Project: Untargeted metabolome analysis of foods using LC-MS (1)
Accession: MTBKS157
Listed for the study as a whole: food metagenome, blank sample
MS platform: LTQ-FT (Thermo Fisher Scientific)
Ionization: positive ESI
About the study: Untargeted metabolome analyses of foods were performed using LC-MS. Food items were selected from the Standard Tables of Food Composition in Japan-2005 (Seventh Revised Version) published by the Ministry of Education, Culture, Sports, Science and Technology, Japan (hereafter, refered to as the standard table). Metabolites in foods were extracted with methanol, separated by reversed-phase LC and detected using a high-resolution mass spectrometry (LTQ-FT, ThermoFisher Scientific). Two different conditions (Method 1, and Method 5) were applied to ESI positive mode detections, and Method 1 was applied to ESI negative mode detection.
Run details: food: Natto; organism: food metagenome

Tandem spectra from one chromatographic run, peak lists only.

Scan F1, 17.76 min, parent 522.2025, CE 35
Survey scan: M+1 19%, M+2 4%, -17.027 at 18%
over 25%:
504.7552; 487.0216; 486.2905; 324.8473
up to 25%:
503.2876; 373.2203; 342.8478

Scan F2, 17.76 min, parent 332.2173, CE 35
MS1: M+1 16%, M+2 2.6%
over 25%:
314.2344; 213.0619
up to 25%:
243.0847; 185.1120

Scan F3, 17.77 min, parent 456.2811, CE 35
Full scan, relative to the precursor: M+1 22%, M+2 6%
over 25%:
244.1113

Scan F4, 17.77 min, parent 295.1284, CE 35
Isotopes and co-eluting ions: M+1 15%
over 25%:
277.1140; 148.0143; 119.9609
up to 25%:
285.8458; 260.0934; 249.2226; 130.0262

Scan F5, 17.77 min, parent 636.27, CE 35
over 25%:
486.9499; 325.0374; 324.3782
up to 25%:
619.4510; 618.3619; 617.7219; 505.1526; 343.0644; 306.9076; 244.2034

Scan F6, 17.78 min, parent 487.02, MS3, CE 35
over 25%:
325.2067; 324.5792
up to 25%:
443.2631; 423.8283; 330.2345; 201.0688; 162.7414

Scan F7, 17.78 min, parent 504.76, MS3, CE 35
over 25%:
486.4921; 468.5340; 431.2753; 424.9109; 401.3848; 344.5666; 279.1413
up to 25%:
365.7896; 269.0103; 156.6493

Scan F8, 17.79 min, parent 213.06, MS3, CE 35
over 25%:
185.1045

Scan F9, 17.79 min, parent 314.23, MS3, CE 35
over 25%:
243.1235; 201.1092
up to 25%:
229.1549; 215.0735

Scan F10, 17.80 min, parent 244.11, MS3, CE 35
over 25%:
226.9519; 146.9302
up to 25%:
129.9938

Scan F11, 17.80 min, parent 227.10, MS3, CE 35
over 25%:
199.2817; 165.0922; 69.9300
up to 25%:
181.3389; 138.0721; 98.2142

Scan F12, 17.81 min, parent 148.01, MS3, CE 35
over 25%:
129.9529
up to 25%:
102.0067

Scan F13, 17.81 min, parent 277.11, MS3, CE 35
over 25%:
260.0707; 259.0912; 249.1293; 120.0031
up to 25%:
248.5200; 231.0060; 214.0613; 148.0191; 145.7624; 129.9283

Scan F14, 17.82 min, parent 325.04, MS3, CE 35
over 25%:
308.1465; 307.2467; 289.2860; 163.1032; 144.8914
up to 25%:
235.3132

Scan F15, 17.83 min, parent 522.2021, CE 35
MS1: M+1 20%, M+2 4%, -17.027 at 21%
over 25%:
504.8370; 487.0356; 325.0447
up to 25%:
504.1181; 503.3180; 486.4163; 373.2194; 343.0242; 342.4053

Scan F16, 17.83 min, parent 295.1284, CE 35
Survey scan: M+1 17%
over 25%:
277.0799; 147.9978; 119.9550
up to 25%:
289.1193; 285.8771; 260.0020; 249.2294; 130.0612

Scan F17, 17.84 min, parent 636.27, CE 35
over 25%:
487.0139; 324.8397
up to 25%:
618.4424; 617.6937; 486.4003; 342.7742; 288.7129; 270.9500; 245.2365; 244.1581

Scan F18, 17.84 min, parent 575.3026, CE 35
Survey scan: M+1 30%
over 25%:
558.2678; 557.3353; 443.2422; 349.1412; 331.1265
up to 25%:
444.2515; 425.3055; 342.2310; 332.1704; 217.0244

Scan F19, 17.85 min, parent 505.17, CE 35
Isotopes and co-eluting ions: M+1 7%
over 25%:
487.3588; 486.3488; 469.3548
up to 25%:
488.2574; 468.3664; 415.2871; 400.1109; 358.0638; 357.3354; 243.1561

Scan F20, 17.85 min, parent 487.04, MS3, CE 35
over 25%:
324.9055
up to 25%:
469.2276; 468.4096; 442.1979; 413.2158; 357.0130; 339.5193; 288.7060; 261.0540; 163.0423

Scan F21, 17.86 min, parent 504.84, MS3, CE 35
over 25%:
487.2242; 486.1412; 469.2599; 468.3567; 417.2600; 401.1436; 279.2094; 251.9266
up to 25%:
376.3313; 324.9423

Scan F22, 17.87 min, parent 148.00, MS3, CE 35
over 25%:
129.9782
up to 25%:
102.0286

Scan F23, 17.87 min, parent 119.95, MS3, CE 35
over 25%:
104.9322; 103.1484

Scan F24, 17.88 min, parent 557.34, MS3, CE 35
over 25%:
331.1675
up to 25%:
540.3892; 539.1503; 444.3588; 341.6465; 296.0194; 198.9740; 183.3188

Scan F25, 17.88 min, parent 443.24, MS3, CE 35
over 25%:
425.3148; 342.2217; 227.0341; 217.0266
up to 25%:
415.1838; 330.2094; 199.0065

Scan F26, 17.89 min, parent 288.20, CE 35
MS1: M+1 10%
over 25%:
271.2960; 270.2929; 213.0883; 175.1622
up to 25%:
278.8820; 253.2430; 229.2354; 228.2144; 157.0681; 156.0392

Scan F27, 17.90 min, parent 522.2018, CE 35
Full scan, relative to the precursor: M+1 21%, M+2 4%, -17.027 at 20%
over 25%:
513.8626; 506.0948; 505.3237; 487.9571; 487.3005; 325.9858
up to 25%:
504.2365; 435.3908; 373.0696; 325.0577

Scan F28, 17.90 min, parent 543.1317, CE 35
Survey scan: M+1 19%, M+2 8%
over 25%:
526.1528; 525.4315; 498.3904; 454.3644; 430.2192; 396.2332
up to 25%:
533.3791; 524.3032; 453.3823; 341.2229

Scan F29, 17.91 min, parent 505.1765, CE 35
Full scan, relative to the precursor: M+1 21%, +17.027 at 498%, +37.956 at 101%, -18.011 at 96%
over 25%:
488.3539; 487.2787; 486.2616; 469.2776
up to 25%:
495.7336; 400.3346; 358.1517; 357.1691; 320.1462; 243.1898

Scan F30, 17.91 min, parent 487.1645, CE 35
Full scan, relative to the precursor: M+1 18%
over 25%:
470.3012; 469.2784; 371.0308; 325.0196; 162.9540
up to 25%:
468.3660; 359.3749; 317.3164; 260.1927; 227.0088

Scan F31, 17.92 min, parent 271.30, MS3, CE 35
over 25%:
254.1410; 228.1392; 225.1506; 156.0752
up to 25%:
236.1917; 208.2674; 158.0516; 140.0039; 114.9504

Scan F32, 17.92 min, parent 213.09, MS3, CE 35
over 25%:
185.0662

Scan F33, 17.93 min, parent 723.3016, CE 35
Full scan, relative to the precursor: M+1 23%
over 25%:
219.1161
up to 25%:
706.4362; 705.1403; 633.0032; 604.3699; 603.1487; 507.6010; 478.6815; 325.1390

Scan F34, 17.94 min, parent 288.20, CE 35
over 25%:
271.1667; 270.2132; 213.0023; 175.1107
up to 25%:
279.0795; 253.2251; 229.1653; 228.1816; 157.0267; 156.0767

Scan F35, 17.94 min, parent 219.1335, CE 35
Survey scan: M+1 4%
over 25%:
201.1051; 173.0422; 131.9650

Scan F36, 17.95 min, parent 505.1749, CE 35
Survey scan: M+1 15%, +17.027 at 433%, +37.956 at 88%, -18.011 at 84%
over 25%:
487.4041; 486.4927
up to 25%:
495.7130; 488.2680; 469.2365; 468.5515; 357.3505; 320.2705; 244.0912; 225.9663

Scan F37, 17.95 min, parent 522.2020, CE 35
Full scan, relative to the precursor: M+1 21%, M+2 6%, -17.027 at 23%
over 25%:
506.0283; 505.2431; 487.9832
up to 25%:
504.1146; 487.2750; 459.3125; 352.1382; 342.1493; 325.8824; 324.7448

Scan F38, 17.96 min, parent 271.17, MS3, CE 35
over 25%:
254.1866; 228.2146; 225.2094
up to 25%:
208.1032; 158.0795; 156.0713

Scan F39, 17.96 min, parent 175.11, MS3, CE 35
over 25%:
158.0435; 157.0425; 130.1292; 116.0300
up to 25%:
115.2077; 111.8535; 59.8714

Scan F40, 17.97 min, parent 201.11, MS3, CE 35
over 25%:
173.1111
up to 25%:
172.0038; 155.0789; 129.9320; 71.9331

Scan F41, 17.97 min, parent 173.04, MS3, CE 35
over 25%:
128.0085; 86.9576; 85.9541
up to 25%:
155.6201; 143.1441; 117.0154; 69.7599

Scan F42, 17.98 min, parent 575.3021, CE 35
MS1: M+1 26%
over 25%:
557.3341; 443.2352; 349.2307; 331.1311
up to 25%:
558.3029; 556.7084; 539.3601; 425.2438; 342.1774; 234.1098

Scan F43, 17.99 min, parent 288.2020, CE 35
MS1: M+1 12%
over 25%:
271.1980; 270.3050; 213.0899; 175.0391
up to 25%:
253.1207; 229.2248; 228.1816; 158.0729; 157.0632; 156.0385

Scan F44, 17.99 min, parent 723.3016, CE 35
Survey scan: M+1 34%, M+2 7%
over 25%:
705.1830; 664.4503; 219.1720
up to 25%:
713.7796; 708.7477; 706.2074; 674.1575; 655.5347; 469.9400; 390.4741

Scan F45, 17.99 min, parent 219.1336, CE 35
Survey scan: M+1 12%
over 25%:
201.0535; 173.1135; 132.0068

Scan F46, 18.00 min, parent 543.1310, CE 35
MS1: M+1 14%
over 25%:
526.3748; 525.2812; 524.3315; 472.3409; 454.3857; 430.3200; 396.3686; 358.1904
up to 25%:
498.4089; 227.2547

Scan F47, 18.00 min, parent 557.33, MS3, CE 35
over 25%:
331.2094
up to 25%:
540.3909; 539.3206; 444.2970; 285.1793; 226.9632

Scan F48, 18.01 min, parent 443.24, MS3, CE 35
over 25%:
425.3523; 342.2393; 217.1317
up to 25%:
415.2462; 330.0884; 227.5784; 226.9554; 199.0428

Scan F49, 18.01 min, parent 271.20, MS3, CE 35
over 25%:
254.2159; 228.2255; 225.1684
up to 25%:
208.2704; 158.0880; 156.1640; 112.0225

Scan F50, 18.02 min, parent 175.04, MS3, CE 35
over 25%:
158.0905; 156.9863; 130.0862; 116.0002
up to 25%:
111.9222; 70.1092; 59.9393

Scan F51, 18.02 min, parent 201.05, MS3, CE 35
over 25%:
173.1247
up to 25%:
154.9412; 129.9806; 71.9730

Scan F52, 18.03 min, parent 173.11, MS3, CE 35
over 25%:
128.0956; 86.9720; 85.9613
up to 25%:
156.1498; 155.3276; 142.8956; 116.9094

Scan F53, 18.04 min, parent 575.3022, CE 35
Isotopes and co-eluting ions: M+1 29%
over 25%:
557.2902; 443.2128; 349.1433
up to 25%:
558.3273; 539.2867; 425.2713; 342.2291; 331.2358; 330.1964; 217.0917

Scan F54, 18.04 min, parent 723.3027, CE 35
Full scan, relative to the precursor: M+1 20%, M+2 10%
over 25%:
715.0567; 705.4285; 704.6731; 669.4700; 664.2862; 589.2493; 576.4821; 219.1296
up to 25%:
687.7752; 650.4585

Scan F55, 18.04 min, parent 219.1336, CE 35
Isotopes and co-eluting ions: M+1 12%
over 25%:
201.1179; 173.1069; 131.9677

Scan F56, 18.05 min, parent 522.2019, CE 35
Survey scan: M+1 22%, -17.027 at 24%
over 25%:
506.0972; 505.4460; 488.1429; 487.4835; 325.8948
up to 25%:
504.1324; 435.4682; 374.2386; 352.1830; 324.8535

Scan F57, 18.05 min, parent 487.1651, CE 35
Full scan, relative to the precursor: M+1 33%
over 25%:
478.7298; 470.3640; 469.3735; 451.3189; 371.1461; 325.0340; 244.1884
up to 25%:
472.9303; 468.2213; 431.1469

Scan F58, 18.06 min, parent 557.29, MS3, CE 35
over 25%:
540.2091; 331.2513
up to 25%:
539.2576; 454.4905; 444.3609; 443.5295; 399.4676; 258.1262; 244.1374; 227.2476

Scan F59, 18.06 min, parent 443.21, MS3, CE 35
over 25%:
342.2086; 330.1734; 217.0391
up to 25%:
425.1247; 397.2508; 311.9444; 227.0130; 198.9948

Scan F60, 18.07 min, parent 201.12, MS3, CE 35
over 25%:
173.1132
up to 25%:
172.2190; 155.1394

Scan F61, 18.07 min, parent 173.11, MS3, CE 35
over 25%:
128.0048; 86.8947; 85.9611
up to 25%:
156.1113

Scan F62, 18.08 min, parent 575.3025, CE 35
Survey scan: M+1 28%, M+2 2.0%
over 25%:
557.2845; 443.2379; 349.1168; 331.2248
up to 25%:
558.2966; 425.1998; 342.2023; 330.0970; 313.1718; 217.1535

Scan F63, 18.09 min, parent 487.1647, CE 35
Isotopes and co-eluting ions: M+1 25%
over 25%:
470.1693; 469.3304; 468.2840; 371.2357; 324.9523
up to 25%:
395.8077; 373.7987; 340.3038; 261.3100; 227.1891

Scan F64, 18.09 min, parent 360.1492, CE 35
over 25%:
354.0124; 343.2674; 342.2917; 341.2959; 324.9463; 323.7521; 272.1039; 213.0212
up to 25%:
212.1127; 185.1513

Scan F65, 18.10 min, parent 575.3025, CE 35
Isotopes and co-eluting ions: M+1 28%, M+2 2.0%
over 25%:
558.3184; 557.3427; 444.2742; 443.2374; 349.1680
up to 25%:
425.2526; 350.3125; 331.2078; 330.2536; 217.0855

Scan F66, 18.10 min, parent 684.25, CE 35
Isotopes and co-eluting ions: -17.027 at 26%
over 25%:
667.4859; 648.4980; 486.9243; 450.7794; 413.8565; 307.2725; 299.2510
up to 25%:
469.3715; 359.2839; 339.2794

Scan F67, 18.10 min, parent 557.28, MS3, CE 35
over 25%:
331.2009
up to 25%:
540.3808; 539.5168; 444.4156; 443.6225; 285.2098

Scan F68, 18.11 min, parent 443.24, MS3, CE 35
over 25%:
425.3459; 342.2069; 217.0691
up to 25%:
415.2986; 399.1285; 330.1245; 312.1990; 227.0653; 199.0409

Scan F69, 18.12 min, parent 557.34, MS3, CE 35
over 25%:
331.2322
up to 25%:
540.3367; 539.3292; 444.3510; 425.3109; 314.2529; 313.1364; 285.3145; 244.0238; 227.0764

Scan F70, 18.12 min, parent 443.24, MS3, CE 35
over 25%:
425.2452; 342.2393; 330.1962; 227.0371; 217.1014
up to 25%:
415.1839; 396.9125; 312.0823; 199.0837

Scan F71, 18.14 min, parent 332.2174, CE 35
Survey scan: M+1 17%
over 25%:
314.2335; 213.0780
up to 25%:
243.0888; 185.0918

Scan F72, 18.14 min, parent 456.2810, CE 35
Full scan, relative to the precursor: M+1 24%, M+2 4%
over 25%:
244.1581

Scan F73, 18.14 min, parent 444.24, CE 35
over 25%:
427.2420; 426.2432; 242.0415; 203.0764
up to 25%:
435.2118; 244.1851; 224.0545; 214.1586

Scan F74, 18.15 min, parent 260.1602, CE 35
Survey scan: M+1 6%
over 25%:
243.1516; 242.1343
up to 25%:
251.1561; 146.9953; 129.0373

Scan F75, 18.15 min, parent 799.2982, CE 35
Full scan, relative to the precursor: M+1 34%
over 25%:
295.1420
up to 25%:
781.4761; 780.6790; 649.7285; 614.0556; 477.1656; 457.3949; 439.3223; 325.1162; 306.7981

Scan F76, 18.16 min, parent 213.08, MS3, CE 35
over 25%:
185.0117

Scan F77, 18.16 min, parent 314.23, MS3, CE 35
over 25%:
243.1740; 200.9893
up to 25%:
267.3271; 229.2607; 215.0813; 213.0194

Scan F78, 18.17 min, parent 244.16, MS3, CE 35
over 25%:
227.0685; 147.0610
up to 25%:
226.1106; 130.0053

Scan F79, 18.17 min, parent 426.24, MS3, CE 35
over 25%:
224.0955; 196.1341
up to 25%:
417.2003; 409.2460; 398.6852; 280.3407; 203.0519

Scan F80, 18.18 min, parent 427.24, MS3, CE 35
over 25%:
203.1519
up to 25%:
410.4356; 409.4158; 408.7131; 404.8723; 384.3806; 223.9778

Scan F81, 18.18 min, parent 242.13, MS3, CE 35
over 25%:
196.1789
up to 25%:
224.2280; 129.0259; 82.8198

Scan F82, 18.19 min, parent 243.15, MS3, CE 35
over 25%:
224.9170; 197.1229

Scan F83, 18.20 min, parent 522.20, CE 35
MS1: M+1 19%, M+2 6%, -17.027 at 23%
over 25%:
505.0512; 487.0048; 324.9919
up to 25%:
504.3825; 503.2997; 486.1446; 373.0684

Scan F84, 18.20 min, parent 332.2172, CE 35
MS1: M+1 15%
over 25%:
314.2260; 213.0087
up to 25%:
243.0555; 185.1298

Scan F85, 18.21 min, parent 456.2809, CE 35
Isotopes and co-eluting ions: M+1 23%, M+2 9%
over 25%:
244.1049

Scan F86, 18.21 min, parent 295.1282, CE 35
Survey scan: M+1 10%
over 25%:
277.0734; 148.0364; 119.9750
up to 25%:
285.7843; 277.9897; 260.0814; 249.0449; 129.9032

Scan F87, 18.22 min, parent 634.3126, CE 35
over 25%:
486.8622; 359.2427; 325.0185
up to 25%:
501.9171; 471.4681; 418.0930; 393.2907; 342.9487; 341.3199; 245.2538

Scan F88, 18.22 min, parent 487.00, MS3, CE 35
over 25%:
324.8692; 162.9446
up to 25%:
459.1537; 458.2715; 432.4586; 382.0503; 373.2571; 306.2802; 258.2753; 246.2554

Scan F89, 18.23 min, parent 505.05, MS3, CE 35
over 25%:
486.5532; 277.1956; 126.0254
up to 25%:
305.5904

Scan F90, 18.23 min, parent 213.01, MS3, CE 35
over 25%:
185.0654

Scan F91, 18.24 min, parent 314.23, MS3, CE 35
over 25%:
243.1045; 201.0092
up to 25%:
215.0778

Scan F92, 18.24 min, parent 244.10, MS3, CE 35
over 25%:
227.1632; 147.0567
up to 25%:
226.1794; 198.1023; 129.9340

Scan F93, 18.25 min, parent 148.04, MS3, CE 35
over 25%:
130.0313
up to 25%:
102.0055; 84.0562

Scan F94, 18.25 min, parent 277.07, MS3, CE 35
over 25%:
260.1187; 249.0560; 119.9785
up to 25%:
259.0517; 147.9247

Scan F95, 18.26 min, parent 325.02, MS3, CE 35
over 25%:
162.9509; 76.9648
up to 25%:
251.7081

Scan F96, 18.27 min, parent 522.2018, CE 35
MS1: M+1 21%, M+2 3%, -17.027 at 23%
over 25%:
504.8495; 486.8348; 324.8169
up to 25%:
504.1627; 503.4423; 373.1148; 342.7589

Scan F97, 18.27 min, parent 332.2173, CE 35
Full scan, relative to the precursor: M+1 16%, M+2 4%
over 25%:
314.1889; 213.0182
up to 25%:
243.0196; 185.1564

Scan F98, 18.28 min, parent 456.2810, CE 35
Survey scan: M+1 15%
over 25%:
244.1033

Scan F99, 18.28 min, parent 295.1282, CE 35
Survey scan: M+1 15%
over 25%:
277.0889; 148.0352; 119.9991
up to 25%:
286.8159; 285.9468; 260.1432; 249.1908; 130.0543

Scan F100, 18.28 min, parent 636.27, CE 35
over 25%:
618.3239; 486.8331; 324.8668
up to 25%:
619.3276; 617.3109; 600.2835; 516.5491; 504.9803

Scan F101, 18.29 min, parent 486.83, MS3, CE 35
over 25%:
468.5876; 438.2034; 423.5194
up to 25%:
178.9499

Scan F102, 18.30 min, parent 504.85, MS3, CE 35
over 25%:
487.3718; 486.5555; 468.3805; 428.5949; 318.0098; 279.2342
up to 25%:
472.4706; 371.1736; 245.3833; 226.0648

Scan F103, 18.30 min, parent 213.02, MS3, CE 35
over 25%:
185.1148

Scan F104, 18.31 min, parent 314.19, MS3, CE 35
over 25%:
243.1918; 201.1222
up to 25%:
296.1420; 229.0698; 215.1127

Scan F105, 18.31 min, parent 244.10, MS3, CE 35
over 25%:
227.1994; 147.0521
up to 25%:
226.2093; 198.0579; 130.0518

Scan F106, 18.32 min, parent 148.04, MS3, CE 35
over 25%:
130.0065
up to 25%:
101.9477

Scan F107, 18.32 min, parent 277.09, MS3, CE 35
over 25%:
260.2538; 259.5523; 249.1628; 119.9855
up to 25%:
248.3359; 233.1068; 231.5410; 148.1393; 94.9936

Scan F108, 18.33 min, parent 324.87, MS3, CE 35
over 25%:
162.7281
up to 25%:
97.0651

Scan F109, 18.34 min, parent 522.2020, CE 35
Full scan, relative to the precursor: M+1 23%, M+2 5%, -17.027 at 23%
over 25%:
504.8384; 486.8942; 324.9849
up to 25%:
504.1649; 503.2209; 486.2079; 373.2043; 342.9231

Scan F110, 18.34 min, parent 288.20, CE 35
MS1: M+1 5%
over 25%:
271.2014; 270.2737; 213.0496; 175.1696
up to 25%:
254.2116; 253.2205; 229.1835; 157.9727; 157.0349; 156.0991

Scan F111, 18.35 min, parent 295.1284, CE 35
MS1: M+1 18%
over 25%:
285.9904; 277.0722; 147.9239; 119.9516
up to 25%:
286.9869; 277.9332; 265.1417; 260.1628; 249.1643; 130.0507

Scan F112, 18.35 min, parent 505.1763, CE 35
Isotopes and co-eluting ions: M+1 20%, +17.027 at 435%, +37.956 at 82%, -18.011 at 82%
over 25%:
487.2326; 486.5415; 469.1473
up to 25%:
470.4146; 452.9266; 412.2343; 400.2315; 394.2103; 324.9375; 262.2424

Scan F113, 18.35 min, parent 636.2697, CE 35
over 25%:
618.3926; 486.9242; 324.8875
up to 25%:
617.3251; 600.4992; 504.8517; 342.7386; 288.6942

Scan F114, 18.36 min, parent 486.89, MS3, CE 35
over 25%:
468.2642; 410.0663; 324.7450; 241.2466; 162.9218
up to 25%:
384.1921; 372.2534; 245.5814; 145.3938

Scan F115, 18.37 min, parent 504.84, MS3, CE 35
over 25%:
487.5167; 486.8286; 390.0492
up to 25%:
438.3802; 384.5498; 318.3526; 295.3103; 274.2506; 236.0290; 194.1160

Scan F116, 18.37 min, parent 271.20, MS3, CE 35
over 25%:
254.1736; 228.2231; 225.2351
up to 25%:
158.0262; 156.1704

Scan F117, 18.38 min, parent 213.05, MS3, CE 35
over 25%:
185.0683

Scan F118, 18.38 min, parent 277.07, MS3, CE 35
over 25%:
260.1695; 249.1686; 120.0098
up to 25%:
268.0125; 263.0179; 259.0419; 257.3314; 148.0576
